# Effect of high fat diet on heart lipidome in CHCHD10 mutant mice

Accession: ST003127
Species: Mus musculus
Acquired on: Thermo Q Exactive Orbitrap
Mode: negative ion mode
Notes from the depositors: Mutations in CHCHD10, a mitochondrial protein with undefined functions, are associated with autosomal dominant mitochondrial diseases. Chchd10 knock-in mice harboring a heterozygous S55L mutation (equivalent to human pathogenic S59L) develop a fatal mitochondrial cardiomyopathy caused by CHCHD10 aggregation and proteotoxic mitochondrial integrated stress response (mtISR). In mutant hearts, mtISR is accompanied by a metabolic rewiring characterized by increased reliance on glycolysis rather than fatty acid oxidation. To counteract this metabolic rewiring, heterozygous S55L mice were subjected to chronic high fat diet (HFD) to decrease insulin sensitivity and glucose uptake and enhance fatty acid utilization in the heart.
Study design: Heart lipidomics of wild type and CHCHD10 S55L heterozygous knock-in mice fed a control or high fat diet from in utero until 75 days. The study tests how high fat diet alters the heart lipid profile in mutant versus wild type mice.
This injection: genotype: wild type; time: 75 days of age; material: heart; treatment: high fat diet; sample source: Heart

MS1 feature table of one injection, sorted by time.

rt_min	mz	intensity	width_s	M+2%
22.95	713.6407	6.9e4	7	-
22.95	751.4950	4.0e4	7	-
22.95	1487.9254	3.8e4	13	-
22.95	523.3311	3.6e4	10	-
22.97	1431.9715	1.8e5	9	-
22.97	740.6774	9.1e4	8	-
22.97	1412.9661	7.3e4	8	-
22.97	1534.9461	4.4e4	13	-
22.97	666.6404	4.3e4	6	-
22.97	815.8226	4.2e4	8	-
22.97	901.8954	3.8e4	13	-
22.97	601.8960	3.8e4	6	-
22.97	749.9965	3.7e4	7	-
22.99	1407.9713	4.9e5	9	-
22.99	690.0052	1.8e5	154	-
22.99	1466.9912	1.5e5	9	-
22.99	1448.1533	6.9e4	18	-
22.99	873.8645	6.0e4	8	-
22.99	1447.7776	5.3e4	24	-
22.99	454.2893	4.8e4	5	-
22.99	1509.0011	4.1e4	6	-
22.99	1539.9492	3.9e4	5	-
22.99	356.9983	3.7e4	8	-
22.99	243.0342	3.6e4	7	-
23.01	1491.0170	8.8e4	8	-
23.01	1373.9485	8.5e4	8	-
23.01	1452.7543	5.4e4	7	-
23.01	1551.9143	4.5e4	16	-
23.01	1564.9776	4.2e4	18	-
23.03	1433.9863	3.1e5	19	-
23.03	831.6615	9.6e4	6	-
23.03	859.6908	6.1e4	6	-
23.03	1121.2189	3.8e4	8	-
23.05	1198.8775	2.4e5	9	43
23.05	1224.8932	1.2e5	9	50
23.05	363.2533	6.7e4	12	-
23.05	1134.7294	3.7e4	8	-
23.05	487.0209	3.7e4	125	-
23.07	738.5020	2.1e5	8	-
23.07	725.9956	1.8e5	11	-
